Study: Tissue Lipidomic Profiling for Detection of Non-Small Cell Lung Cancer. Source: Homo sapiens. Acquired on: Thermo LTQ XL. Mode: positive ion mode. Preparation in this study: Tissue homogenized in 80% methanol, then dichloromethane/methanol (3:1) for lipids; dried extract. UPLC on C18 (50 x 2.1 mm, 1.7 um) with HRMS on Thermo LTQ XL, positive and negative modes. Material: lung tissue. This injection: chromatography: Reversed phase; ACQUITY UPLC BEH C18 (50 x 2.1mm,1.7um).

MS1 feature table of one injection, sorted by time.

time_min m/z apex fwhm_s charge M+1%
13.85 846.6213 1.0e6 13 - -
13.87 1138.8179 7.3e6 5 1 65
13.87 686.5840 6.7e6 5 - -
13.87 644.5950 5.8e6 6 1 48
13.87 706.6817 3.1e6 6 1 56
13.87 684.6504 2.3e6 5 1 56
13.87 654.6384 1.8e6 13 1 53
13.87 721.6447 1.6e6 9 1 52
13.87 718.6349 1.4e6 4 1 45
13.87 736.6076 1.2e6 6 - -
13.87 846.7121 1.0e6 5 - -
13.87 692.6630 9.0e5 6 - -
13.87 772.2741 9.0e5 9 - -
13.87 522.5976 7.1e5 9 - -
13.89 773.6524 9.3e6 6 1 59
13.89 906.7294 7.3e6 6 1 60
13.89 482.9535 5.7e6 5 2 66
13.89 738.6237 5.3e6 12 - -
13.89 769.7027 2.8e6 5 1 44
13.89 824.6132 2.0e6 5 - -
13.89 676.6236 1.8e6 6 - -
13.89 661.6113 1.6e6 5 1 35
13.89 878.6625 1.4e6 13 1 64
13.89 711.5678 1.4e6 6 1 44
13.89 929.7588 1.0e6 7 - -
13.89 784.5264 8.2e5 8 - -
13.89 735.6596 8.2e5 14 - -
13.89 708.5113 7.4e5 6 - -
13.89 902.7440 7.2e5 5 - -
13.91 900.6678 8.8e6 6 1 55
13.91 122.0813 8.3e6 5 - -
13.91 850.6522 6.9e6 5 1 58
13.91 680.4797 6.2e6 9 1 53
13.91 904.7146 5.4e6 5 1 47
13.91 671.5762 3.4e6 8 1 55
13.91 1150.8176 2.8e6 5 1 69
13.91 779.6587 1.3e6 17 - -
13.91 186.0437 1.1e6 85 - -
13.91 721.5060 1.1e6 10 - -
13.91 948.7837 1.1e6 8 1 68
